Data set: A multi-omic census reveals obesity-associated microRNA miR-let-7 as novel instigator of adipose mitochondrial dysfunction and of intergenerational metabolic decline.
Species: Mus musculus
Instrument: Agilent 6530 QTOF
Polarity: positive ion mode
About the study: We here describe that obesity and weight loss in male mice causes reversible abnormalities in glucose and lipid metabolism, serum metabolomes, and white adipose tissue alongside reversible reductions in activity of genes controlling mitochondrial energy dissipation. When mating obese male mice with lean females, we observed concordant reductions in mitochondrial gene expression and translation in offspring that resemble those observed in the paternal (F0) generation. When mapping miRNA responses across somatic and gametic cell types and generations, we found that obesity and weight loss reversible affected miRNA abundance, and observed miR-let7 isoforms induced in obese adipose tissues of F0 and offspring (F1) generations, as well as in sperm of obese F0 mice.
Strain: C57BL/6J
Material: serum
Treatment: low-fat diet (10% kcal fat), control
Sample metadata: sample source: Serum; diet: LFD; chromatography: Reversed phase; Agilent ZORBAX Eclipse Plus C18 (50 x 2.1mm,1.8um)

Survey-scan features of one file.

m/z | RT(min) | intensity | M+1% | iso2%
145.113 | 8.98 | 1.1e3 | - | -
294.185 | 8.99 | 8.7e2 | - | -
426.317 | 8.99 | 7.7e2 | - | -
103.132 | 9.00 | 1.3e3 | - | -
391.288 | 9.01 | 1.3e3 | - | -
239.150 | 9.01 | 6.8e2 | - | -
227.129 | 9.01 | 1.5e3 | - | -
229.271 | 9.01 | 9.0e2 | - | -
121.172 | 9.02 | 1.0e3 | - | -
663.453 | 9.02 | 9.9e2 | - | -
367.230 | 9.02 | 7.3e2 | - | -
100.184 | 9.04 | 8.3e2 | - | -
900.440 | 9.04 | 7.3e2 | - | -
122.093 | 9.05 | 1.7e3 | - | -
186.981 | 9.05 | 6.9e2 | - | -
391.284 | 9.06 | 1.3e3 | - | -
435.334 | 9.06 | 9.4e2 | - | -
405.299 | 9.06 | 1.5e3 | - | -
458.278 | 9.06 | 1.3e3 | - | -
100.156 | 9.07 | 1.4e3 | - | -
261.131 | 9.07 | 1.1e3 | - | -
276.166 | 9.07 | 8.8e2 | - | -
899.444 | 9.08 | 1.2e3 | - | -
251.046 | 9.08 | 1.1e3 | - | -
273.166 | 9.08 | 8.5e2 | - | -
360.339 | 9.08 | 1.1e3 | - | -
426.310 | 9.08 | 8.9e2 | - | -
294.179 | 9.08 | 7.1e2 | - | -
485.188 | 9.09 | 1.2e3 | - | -
327.201 | 9.09 | 9.2e2 | - | -
184.986 | 9.09 | 1.1e3 | - | -
407.204 | 9.09 | 7.3e2 | - | -
271.152 | 9.10 | 7.4e2 | - | -
121.140 | 9.11 | 1.9e3 | - | -
122.090 | 9.11 | 1.4e3 | - | -
121.170 | 9.11 | 1.1e3 | - | -
722.509 | 9.12 | 7.4e2 | - | -
114.067 | 9.13 | 1.4e3 | - | -
417.299 | 9.13 | 1.9e3 | 35 | -
217.105 | 9.13 | 1.6e3 | - | -
